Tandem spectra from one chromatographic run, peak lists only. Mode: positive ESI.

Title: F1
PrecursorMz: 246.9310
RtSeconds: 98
mz_array: [90.904,108.911,125.004,140.997,143.012,143.984,153.894,159.007,168.917,168.991,171.904,186.927,187.001,189.913]
intensity_array: [19,11,12,10,35,13,59,100,19,22,77,60,41,21]

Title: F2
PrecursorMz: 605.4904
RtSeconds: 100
mz_array: [120.941,152.948,155.931,156.933,170.958,188.967,247.934,536.484,545.487,545.993,565.966,566.487,574.494,575.488]
intensity_array: [7,44,21,7,100,22,14,10,69,11,13,8,6,14]

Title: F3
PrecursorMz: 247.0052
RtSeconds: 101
mz_array: [90.901,125.001,125.971,140.997,143.011,143.985,153.896,159.008,168.920,168.992,171.905,186.927,187.001,189.919]
intensity_array: [17,36,15,17,54,45,66,100,40,41,54,92,83,27]

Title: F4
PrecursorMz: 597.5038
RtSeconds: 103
mz_array: [136.976,154.987,247.928,442.501,498.501,507.503,519.495,520.012,528.444,528.497,528.999,529.497,537.502,565.977]
intensity_array: [10,8,5,13,8,5,25,6,10,100,18,9,12,6]

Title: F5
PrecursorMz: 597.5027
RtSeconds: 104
mz_array: [172.990,186.992,247.932,498.500,507.502,519.487,519.999,520.159,528.495,528.995,529.481,537.508,537.997,565.966]
intensity_array: [14,7,7,9,17,34,10,8,100,29,8,21,10,12]

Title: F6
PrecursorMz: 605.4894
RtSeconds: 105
mz_array: [137.925,152.947,155.934,168.963,170.958,172.953,173.939,188.973,201.963,545.485,545.989,565.962,566.496,575.490]
intensity_array: [10,77,30,10,100,10,9,13,8,84,30,20,12,20]

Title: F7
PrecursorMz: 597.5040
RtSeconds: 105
mz_array: [152.947,154.989,172.996,247.941,339.943,472.486,498.491,519.491,520.505,528.496,529.005,537.499,545.979,565.969]
intensity_array: [5,10,6,5,9,8,11,30,8,100,26,15,8,8]

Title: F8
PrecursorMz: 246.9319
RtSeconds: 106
mz_array: [90.903,108.914,125.000,140.997,143.012,143.983,153.893,159.008,168.917,168.989,171.905,186.928,187.001,189.916]
intensity_array: [34,24,20,24,51,38,37,70,25,17,68,100,49,25]

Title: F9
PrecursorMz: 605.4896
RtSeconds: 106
mz_array: [137.923,152.947,155.936,170.957,171.959,173.946,188.966,247.932,536.484,545.486,545.987,546.487,565.967,575.492]
intensity_array: [10,48,21,100,7,12,16,7,7,60,14,8,16,8]

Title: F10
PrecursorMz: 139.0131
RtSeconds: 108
mz_array: [78.974,78.996,79.019,88.001,95.011,97.008,97.998,99.001,100.999,104.996,115.019,118.024,122.969,123.979]
intensity_array: [3,23,20,5,5,100,3,8,3,4,4,4,14,7]

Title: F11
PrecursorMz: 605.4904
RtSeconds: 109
mz_array: [137.925,152.947,155.935,168.961,170.957,173.944,188.972,245.935,247.932,337.941,545.490,545.985,565.962,575.491]
intensity_array: [18,44,27,10,100,12,8,13,10,7,98,20,13,25]

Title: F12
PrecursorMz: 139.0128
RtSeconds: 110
mz_array: [78.995,79.019,87.001,97.008,97.996,99.005,103.000,105.016,105.967,118.005,120.993,122.969,123.976,124.966]
intensity_array: [26,13,4,100,11,7,5,4,8,4,3,17,4,7]

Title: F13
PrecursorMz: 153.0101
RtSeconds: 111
mz_array: [78.996,88.992,97.008,101.016,104.998,108.991,109.013,110.020,118.986,123.009,139.000,140.980,141.017,141.987]
intensity_array: [49,8,100,9,10,11,8,10,6,16,6,22,26,9]

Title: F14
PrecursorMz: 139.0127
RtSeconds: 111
mz_array: [78.996,79.019,88.985,90.999,95.998,96.931,97.007,99.002,104.956,105.086,106.955,109.009,122.967,123.979]
intensity_array: [21,17,8,6,20,6,100,8,7,6,10,15,10,14]

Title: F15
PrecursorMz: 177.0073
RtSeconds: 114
mz_array: [76.999,77.988,86.003,86.994,95.009,96.006,97.005,104.014,105.011,116.005,117.004,117.998,125.010,126.008]
intensity_array: [4,4,22,17,100,45,17,55,16,34,18,7,17,5]

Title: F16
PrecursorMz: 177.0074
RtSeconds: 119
mz_array: [77.988,86.003,86.997,87.996,95.009,96.006,97.005,104.015,105.012,108.994,116.005,117.003,125.012,126.009]
intensity_array: [6,25,15,7,100,21,9,41,12,7,19,13,10,8]

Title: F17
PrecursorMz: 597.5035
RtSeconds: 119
mz_array: [95.010,154.985,442.481,451.493,488.488,507.494,519.489,519.995,528.500,528.999,529.510,537.497,539.999,545.956]
intensity_array: [10,6,6,12,5,10,19,7,100,8,6,7,6,6]

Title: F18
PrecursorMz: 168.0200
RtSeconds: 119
mz_array: [86.992,92.993,97.007,100.002,101.003,101.999,102.969,108.016,109.006,110.010,111.005,117.022,120.980,138.020]
intensity_array: [9,22,14,56,28,76,11,100,59,20,13,15,14,17]

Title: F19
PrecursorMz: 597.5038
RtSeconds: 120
mz_array: [136.975,154.986,172.996,186.988,395.484,451.493,453.958,498.505,519.490,519.778,520.001,528.497,529.001,565.962]
intensity_array: [18,11,7,7,14,12,10,15,34,9,10,100,28,11]

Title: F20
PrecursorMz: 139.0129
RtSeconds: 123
mz_array: [78.996,79.020,87.992,88.992,95.013,96.001,97.007,97.995,99.006,108.990,120.025,122.973,123.975,125.992]
intensity_array: [22,5,8,16,10,5,100,4,4,6,3,6,8,3]

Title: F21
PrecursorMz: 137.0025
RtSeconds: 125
mz_array: [76.998,77.988,78.984,86.003,86.966,86.992,87.997,95.009,95.998,99.010,103.980,104.013,107.001,125.011]
intensity_array: [3,8,8,21,4,51,8,100,58,8,4,19,8,3]

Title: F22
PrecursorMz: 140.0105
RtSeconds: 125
mz_array: [78.998,79.996,80.991,81.981,88.997,90.951,97.008,98.004,99.003,102.992,118.002,122.985,124.963,127.999]
intensity_array: [21,13,30,14,16,9,100,9,84,11,11,17,14,10]

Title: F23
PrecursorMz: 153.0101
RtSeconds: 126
mz_array: [74.931,78.996,88.992,91.988,97.007,101.014,104.992,110.018,118.016,123.008,139.003,140.979,141.016,141.987]
intensity_array: [7,39,7,9,100,8,8,18,18,14,11,26,26,12]

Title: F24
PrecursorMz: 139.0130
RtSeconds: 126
mz_array: [78.995,79.020,87.997,88.994,96.005,97.008,99.004,104.958,108.990,115.016,118.018,122.967,123.976,125.977]
intensity_array: [37,6,7,9,6,100,15,14,6,8,12,8,10,6]

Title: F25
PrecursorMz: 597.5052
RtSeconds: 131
mz_array: [136.977,170.958,321.935,442.480,451.493,498.505,519.492,519.994,528.495,528.984,529.495,537.502,545.956,565.959]
intensity_array: [7,7,8,8,22,12,36,7,100,13,13,17,6,6]

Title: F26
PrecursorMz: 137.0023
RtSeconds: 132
mz_array: [77.988,86.004,86.993,87.989,91.953,95.009,96.000,97.004,103.994,104.013,105.008,108.009,116.005,125.008]
intensity_array: [22,29,66,6,5,100,48,9,6,41,4,8,12,5]

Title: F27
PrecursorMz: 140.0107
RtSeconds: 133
mz_array: [78.998,79.020,95.000,96.013,96.983,97.008,99.004,104.959,109.973,110.995,115.004,116.990,122.974,124.963]
intensity_array: [79,31,19,14,10,87,100,12,22,20,9,12,32,43]

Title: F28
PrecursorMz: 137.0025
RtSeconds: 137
mz_array: [77.987,80.012,86.003,86.992,87.997,95.009,95.127,95.998,96.999,102.000,102.954,104.015,116.006,116.997]
intensity_array: [20,4,23,73,5,100,4,76,15,4,5,40,13,4]

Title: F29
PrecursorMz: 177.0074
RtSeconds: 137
mz_array: [77.988,86.003,86.997,87.995,91.055,95.009,96.005,97.003,104.014,105.013,116.006,117.002,117.998,125.011]
intensity_array: [5,33,11,6,6,100,31,12,56,18,20,12,9,5]

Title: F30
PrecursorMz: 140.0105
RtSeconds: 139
mz_array: [79.000,92.992,96.009,97.007,97.997,99.004,110.992,117.009,120.014,122.993,123.977,124.966,125.967,127.952]
intensity_array: [20,12,11,100,10,22,10,19,9,14,9,26,20,10]

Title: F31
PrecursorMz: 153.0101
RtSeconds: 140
mz_array: [78.996,79.020,97.007,101.012,104.997,108.988,115.018,120.989,122.968,123.007,139.000,140.977,141.016,141.985]
intensity_array: [41,20,100,20,20,15,10,8,8,13,13,19,22,12]

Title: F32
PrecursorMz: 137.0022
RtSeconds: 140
mz_array: [69.986,76.999,77.987,86.003,86.993,87.927,87.993,95.009,95.997,97.004,104.015,106.998,116.004,125.011]
intensity_array: [4,8,36,37,78,7,6,100,54,6,51,5,6,5]

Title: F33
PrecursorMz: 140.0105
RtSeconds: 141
mz_array: [77.988,78.997,80.990,88.992,96.975,97.007,99.004,104.995,108.993,109.960,117.012,118.014,124.999,134.959]
intensity_array: [9,7,14,17,15,100,61,11,9,7,15,10,25,8]

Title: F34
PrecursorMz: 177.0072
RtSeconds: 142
mz_array: [76.999,86.003,86.993,95.009,96.005,97.003,104.014,105.012,116.006,117.002,117.999,125.011,126.009,146.008]
intensity_array: [7,28,14,100,33,9,56,12,29,12,12,14,10,7]

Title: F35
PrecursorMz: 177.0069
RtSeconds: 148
mz_array: [86.003,86.999,87.997,95.009,96.007,97.004,104.014,105.011,116.006,117.003,118.000,125.011,146.008,147.006]
intensity_array: [23,12,8,100,32,13,43,14,19,13,11,14,10,8]

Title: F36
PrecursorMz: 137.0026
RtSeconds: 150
mz_array: [76.997,77.987,85.952,86.002,86.993,95.009,95.999,97.004,102.951,104.014,107.004,108.009,115.963,116.004]
intensity_array: [7,17,3,23,70,100,59,11,9,57,4,4,4,11]

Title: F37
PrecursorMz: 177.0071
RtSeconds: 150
mz_array: [77.000,86.003,86.994,95.009,96.006,97.004,104.015,105.013,108.992,116.006,117.005,118.000,125.011,147.005]
intensity_array: [9,34,15,100,43,10,66,15,6,21,23,7,14,10]

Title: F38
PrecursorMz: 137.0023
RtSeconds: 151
mz_array: [77.987,86.002,86.993,87.984,87.996,95.009,95.999,97.005,100.001,104.015,109.989,116.005,118.003,125.011]
intensity_array: [33,27,79,5,6,100,66,11,5,52,5,7,8,7]

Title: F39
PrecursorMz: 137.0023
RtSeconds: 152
mz_array: [77.986,86.003,86.084,86.992,87.990,87.999,95.009,95.121,95.999,97.004,104.015,108.014,116.006,125.011]
intensity_array: [28,54,5,100,6,6,97,4,94,10,46,4,12,5]

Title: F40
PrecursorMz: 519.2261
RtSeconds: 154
mz_array: [79.021,145.101,157.102,159.119,235.149,281.152,287.163,317.176,333.173,345.172,363.178,364.182,381.191,382.195]
intensity_array: [100,13,11,12,9,9,9,21,10,15,50,11,48,14]

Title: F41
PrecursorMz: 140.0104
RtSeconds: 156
mz_array: [76.955,76.995,78.995,80.986,97.007,99.003,99.992,104.008,117.014,122.986,124.964,125.971,126.954,127.983]
intensity_array: [10,9,65,16,83,100,11,11,8,11,31,19,9,11]

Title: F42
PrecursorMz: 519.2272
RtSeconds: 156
mz_array: [79.021,107.087,129.070,145.102,157.104,169.099,171.116,253.157,281.158,299.169,317.174,363.182,364.185,381.190]
intensity_array: [100,17,17,35,21,15,18,21,19,19,23,95,22,76]

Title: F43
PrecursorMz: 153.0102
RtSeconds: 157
mz_array: [74.928,78.994,79.021,88.993,97.008,101.014,104.993,109.010,110.017,122.969,123.008,140.979,141.016,141.988]
intensity_array: [9,12,10,8,100,9,9,12,16,13,12,18,32,11]

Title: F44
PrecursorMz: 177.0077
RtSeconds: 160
mz_array: [76.998,86.003,86.996,87.999,91.054,95.009,96.006,97.004,104.014,105.012,116.005,117.004,118.000,125.011]
intensity_array: [6,23,12,7,5,100,27,12,62,12,25,10,11,12]

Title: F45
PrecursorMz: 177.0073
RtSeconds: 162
mz_array: [76.998,86.003,86.995,87.998,95.009,96.002,97.003,104.014,105.012,116.006,117.004,118.000,125.012,146.008]
intensity_array: [8,42,16,7,100,20,15,52,13,24,8,8,12,8]

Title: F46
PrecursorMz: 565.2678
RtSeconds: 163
mz_array: [79.020,131.087,157.101,255.138,269.156,273.149,287.162,297.148,315.160,316.162,317.170,347.186,377.197,395.209]
intensity_array: [65,19,19,22,18,23,67,35,100,19,22,24,55,22]

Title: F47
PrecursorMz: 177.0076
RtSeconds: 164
mz_array: [86.004,86.997,95.009,96.007,97.004,104.014,105.012,108.996,116.006,117.004,118.000,125.011,126.009,147.004]
intensity_array: [32,20,100,35,13,51,11,9,33,18,14,12,7,7]

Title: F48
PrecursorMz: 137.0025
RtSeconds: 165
mz_array: [70.981,76.998,77.987,79.021,86.003,86.993,87.947,87.996,95.009,95.999,104.014,107.001,116.006,125.013]
intensity_array: [5,10,19,10,31,99,4,20,100,56,47,5,30,7]

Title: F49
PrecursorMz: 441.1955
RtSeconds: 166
mz_array: [79.021,105.070,129.069,131.086,143.084,157.103,169.100,241.159,269.154,315.159,345.171,346.173,363.180,364.183]
intensity_array: [100,16,11,13,12,11,12,16,15,16,25,22,39,34]

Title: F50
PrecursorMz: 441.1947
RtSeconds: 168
mz_array: [79.020,105.069,131.085,145.104,157.100,185.134,241.158,269.153,297.150,315.159,345.167,346.173,363.178,364.186]
intensity_array: [100,23,25,22,28,27,31,19,21,34,30,38,62,72]

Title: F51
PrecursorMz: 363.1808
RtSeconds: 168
mz_array: [79.020,119.054,119.086,129.069,131.084,145.102,155.084,157.060,185.130,193.101,219.009,303.105,315.158,345.177]
intensity_array: [100,49,47,48,52,51,43,34,58,44,55,49,59,34]

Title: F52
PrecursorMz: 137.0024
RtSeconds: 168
mz_array: [75.959,76.995,77.988,82.899,86.005,86.992,87.996,95.009,95.999,104.014,105.004,107.988,116.004,125.010]
intensity_array: [5,8,8,5,23,67,7,100,58,41,8,6,10,8]

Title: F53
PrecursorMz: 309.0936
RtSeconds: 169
mz_array: [74.931,79.022,98.977,134.995,145.097,152.946,170.956,188.967,194.998,206.979,230.962,241.158,248.973,277.066]
intensity_array: [55,15,13,12,11,63,100,85,11,14,12,9,27,8]

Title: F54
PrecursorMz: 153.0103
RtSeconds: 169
mz_array: [74.930,78.996,79.021,88.992,97.007,99.986,101.012,104.998,108.989,109.013,118.019,123.014,140.979,141.017]
intensity_array: [36,52,22,17,100,15,23,26,17,19,13,12,40,42]

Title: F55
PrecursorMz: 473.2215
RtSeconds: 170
mz_array: [79.021,105.070,131.084,157.100,235.147,281.153,301.182,331.191,347.189,359.180,377.199,378.200,395.206,396.214]
intensity_array: [100,10,11,11,12,12,10,13,10,9,30,14,19,11]

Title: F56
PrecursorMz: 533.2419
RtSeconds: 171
mz_array: [79.021,145.101,157.101,169.100,171.118,281.155,301.180,331.193,359.185,365.199,377.197,378.203,395.207,396.211]
intensity_array: [100,8,10,8,8,15,9,8,8,8,40,13,96,11]

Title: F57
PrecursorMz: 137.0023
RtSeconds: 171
mz_array: [77.986,86.003,86.993,87.932,88.109,95.009,95.999,97.007,102.952,104.015,105.005,107.998,116.006,125.010]
intensity_array: [23,12,64,5,3,100,49,8,4,52,5,4,15,3]

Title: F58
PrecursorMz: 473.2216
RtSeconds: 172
mz_array: [79.021,105.069,143.085,145.102,155.085,159.080,171.115,213.124,281.157,282.155,329.170,377.203,395.213,396.214]
intensity_array: [100,18,14,13,14,12,21,12,15,12,15,23,12,32]

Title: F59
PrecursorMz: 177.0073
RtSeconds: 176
mz_array: [86.003,86.993,95.009,96.004,97.005,104.014,105.014,108.996,116.007,117.005,118.000,125.011,126.008,147.005]
intensity_array: [32,12,100,31,11,45,10,10,14,7,7,11,10,6]

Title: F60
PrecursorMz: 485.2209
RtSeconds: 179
mz_array: [79.021,91.053,105.068,119.086,125.060,131.086,145.102,173.131,227.104,283.169,311.164,329.176,347.185,348.188]
intensity_array: [69,11,21,13,11,9,10,9,11,30,10,64,100,15]

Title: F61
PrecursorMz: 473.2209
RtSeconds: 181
mz_array: [79.021,81.019,95.085,131.083,133.103,143.085,145.101,159.119,173.098,225.164,235.152,237.166,318.175,395.210]
intensity_array: [100,38,43,39,50,52,62,68,45,42,43,40,46,91]

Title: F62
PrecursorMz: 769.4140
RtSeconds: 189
mz_array: [121.101,145.101,257.154,281.154,285.186,297.150,297.186,315.158,315.197,329.176,357.204,359.187,377.197,378.202]
intensity_array: [9,10,12,16,12,36,22,10,15,11,12,39,100,16]

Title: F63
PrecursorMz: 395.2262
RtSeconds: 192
mz_array: [145.102,157.101,159.116,163.112,175.112,189.126,197.135,211.149,215.144,253.195,271.207,299.199,317.212,318.216]
intensity_array: [5,4,4,7,7,4,6,6,16,10,18,6,100,12]

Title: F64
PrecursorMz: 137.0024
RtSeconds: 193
mz_array: [76.991,77.988,79.022,86.003,86.993,95.008,95.063,95.999,99.002,104.015,110.959,116.007,116.996,118.937]
intensity_array: [6,37,8,29,77,100,5,68,9,74,6,29,10,6]

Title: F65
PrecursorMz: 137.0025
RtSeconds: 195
mz_array: [77.987,86.003,86.972,86.993,87.927,95.009,95.999,99.006,102.950,104.015,105.019,108.006,116.006,125.014]
intensity_array: [12,28,5,42,4,100,72,5,7,19,4,6,17,9]

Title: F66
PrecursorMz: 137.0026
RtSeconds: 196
mz_array: [76.995,77.900,77.988,86.002,86.972,86.992,95.008,95.998,97.004,104.014,105.004,107.003,116.005,125.011]
intensity_array: [12,5,21,23,8,98,100,98,7,63,5,6,15,18]

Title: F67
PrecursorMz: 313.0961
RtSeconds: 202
mz_array: [105.070,116.985,145.099,153.009,159.081,169.016,187.027,194.998,205.036,213.009,231.017,232.021,273.009,291.021]
intensity_array: [12,11,21,10,11,10,24,31,11,23,100,12,22,42]

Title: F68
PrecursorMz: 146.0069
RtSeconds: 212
mz_array: [70.957,72.938,77.982,86.993,89.943,90.948,95.009,104.018,108.961,112.995,116.007,116.981,125.017,134.921]
intensity_array: [25,53,24,70,18,42,100,94,48,18,20,29,21,47]

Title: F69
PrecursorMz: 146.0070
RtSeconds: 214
mz_array: [72.936,77.989,78.010,86.001,86.993,90.949,95.008,95.999,97.003,104.012,108.958,116.006,116.909,134.921]
intensity_array: [26,15,17,26,54,35,100,91,30,31,32,20,15,24]

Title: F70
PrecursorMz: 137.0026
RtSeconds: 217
mz_array: [72.938,76.996,77.986,86.004,86.992,87.080,88.000,95.009,95.998,97.000,102.971,104.014,116.007,125.014]
intensity_array: [3,6,11,20,34,3,3,100,83,4,4,37,8,6]

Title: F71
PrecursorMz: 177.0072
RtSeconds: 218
mz_array: [77.991,86.003,86.993,95.009,96.006,97.004,104.015,105.012,108.995,116.006,117.002,118.001,125.010,147.005]
intensity_array: [9,28,12,100,36,15,55,18,8,29,13,9,15,11]

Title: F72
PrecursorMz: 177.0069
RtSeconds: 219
mz_array: [77.989,86.003,86.998,87.994,91.055,95.009,96.004,97.003,104.014,105.013,116.006,117.003,125.011,147.006]
intensity_array: [7,39,12,6,7,100,22,7,45,14,24,23,24,8]

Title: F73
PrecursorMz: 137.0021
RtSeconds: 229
mz_array: [77.991,86.001,86.993,87.997,92.873,95.010,95.999,96.053,100.972,104.015,105.016,111.007,116.007,118.991]
intensity_array: [24,11,74,8,5,100,91,7,8,26,6,7,9,5]

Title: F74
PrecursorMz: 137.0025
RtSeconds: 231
mz_array: [77.987,86.001,86.994,87.925,87.998,95.008,95.998,99.007,100.985,104.014,105.017,107.000,116.006,125.012]
intensity_array: [13,39,78,5,5,77,100,6,6,87,4,13,8,6]

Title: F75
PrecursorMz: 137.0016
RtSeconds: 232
mz_array: [77.988,78.014,86.005,86.993,87.999,95.008,95.999,102.000,102.953,104.013,107.991,116.005,116.997,125.011]
intensity_array: [15,5,24,100,9,93,75,6,7,40,9,11,5,6]

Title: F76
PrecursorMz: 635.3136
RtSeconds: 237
mz_array: [71.084,79.021,95.085,123.117,191.006,239.236,240.238,257.249,313.275,314.277,331.285,332.291,539.294,540.307]
intensity_array: [5,51,6,5,5,56,6,5,100,17,30,5,14,5]

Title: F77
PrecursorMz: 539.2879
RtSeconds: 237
mz_array: [95.083,109.030,111.043,127.040,132.993,135.117,151.008,191.002,191.149,239.238,240.245,265.033,313.276,539.290]
intensity_array: [23,29,17,25,10,10,10,11,13,50,12,10,15,100]

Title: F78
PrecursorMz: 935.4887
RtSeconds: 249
mz_array: [71.048,109.101,113.099,127.111,133.100,145.102,161.020,187.145,241.158,379.147,379.185,380.192,479.245,480.245]
intensity_array: [15,27,16,15,19,53,47,14,28,13,100,35,93,34]

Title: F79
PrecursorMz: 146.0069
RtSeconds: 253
mz_array: [77.989,85.940,86.002,88.915,88.955,95.009,95.997,102.951,104.012,108.011,115.980,116.977,123.965,136.917]
intensity_array: [37,15,19,12,14,100,15,11,40,13,10,15,12,15]

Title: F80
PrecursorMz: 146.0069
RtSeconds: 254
mz_array: [70.958,77.981,86.005,86.989,88.970,90.947,95.010,95.998,104.013,105.005,116.006,116.977,137.936]
intensity_array: [7,13,28,25,5,23,100,30,57,11,14,9,8]

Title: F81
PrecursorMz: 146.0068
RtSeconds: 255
mz_array: [69.988,77.990,86.006,86.995,90.915,91.974,95.008,95.996,100.981,104.015,107.990,116.010,121.936,121.968]
intensity_array: [12,14,16,9,9,14,100,21,8,63,16,18,9,8]

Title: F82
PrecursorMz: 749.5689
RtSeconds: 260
mz_array: [85.098,107.088,135.116,151.113,165.126,179.147,191.114,205.158,213.163,339.270,357.280,358.285,375.296,377.200]
intensity_array: [7,10,16,10,9,8,7,9,8,17,100,28,18,7]

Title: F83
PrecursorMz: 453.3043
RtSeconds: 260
mz_array: [107.088,109.100,111.081,123.118,137.091,145.100,151.109,159.117,163.149,189.168,205.156,339.272,357.278,358.284]
intensity_array: [11,13,14,11,11,12,11,10,12,13,18,18,100,28]

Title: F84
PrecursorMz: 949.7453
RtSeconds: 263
mz_array: [95.087,109.102,123.119,151.112,201.163,205.161,206.167,229.200,339.266,340.269,357.279,358.284,375.287,376.292]
intensity_array: [4,8,4,12,3,7,3,3,17,4,100,12,25,5]

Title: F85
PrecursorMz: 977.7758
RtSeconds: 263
mz_array: [107.086,109.102,137.097,151.111,159.115,205.159,207.169,339.272,340.269,357.280,358.282,375.291,376.299,497.368]
intensity_array: [6,10,8,10,7,6,5,15,7,100,32,45,6,5]

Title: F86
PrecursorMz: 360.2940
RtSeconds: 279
mz_array: [72.081,79.021,105.035,115.964,135.115,152.950,155.949,163.078,184.171,247.252,255.895,271.881,282.285,300.881]
intensity_array: [15,100,53,19,17,26,32,33,16,16,22,36,30,76]

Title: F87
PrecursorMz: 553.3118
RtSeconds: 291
mz_array: [79.021,147.118,251.047,252.052,285.014,299.065,307.109,308.112,363.173,364.177,419.236,420.239,475.297,476.307]
intensity_array: [7,7,88,19,5,3,58,9,100,14,63,14,26,8]

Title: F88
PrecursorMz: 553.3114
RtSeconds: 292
mz_array: [79.020,105.071,175.014,251.047,252.047,299.061,307.109,308.116,363.173,364.177,419.234,420.241,475.293,476.304]
intensity_array: [6,3,4,100,7,6,60,7,91,15,63,8,21,7]

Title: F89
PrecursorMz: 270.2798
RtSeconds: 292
mz_array: [95.086,102.094,122.934,137.133,142.034,168.101,173.069,188.923,194.891,224.107,242.088,247.854,268.266,270.279]
intensity_array: [4,8,5,3,6,4,5,3,4,4,5,3,5,100]

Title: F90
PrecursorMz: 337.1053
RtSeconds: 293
mz_array: [97.077,131.000,152.953,162.991,170.961,179.948,180.855,230.867,263.059,272.880,276.880,290.905,291.129,337.105]
intensity_array: [4,4,7,7,6,5,10,4,9,11,7,3,7,100]

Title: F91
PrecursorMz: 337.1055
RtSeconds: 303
mz_array: [81.068,118.945,131.085,142.121,152.961,163.153,170.971,196.868,218.872,229.870,277.164,290.855,296.117,337.102]
intensity_array: [11,9,12,9,14,12,8,12,13,11,8,8,9,100]

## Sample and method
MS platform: Maxis II HD Bruker q-TOF
Run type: standard
Project: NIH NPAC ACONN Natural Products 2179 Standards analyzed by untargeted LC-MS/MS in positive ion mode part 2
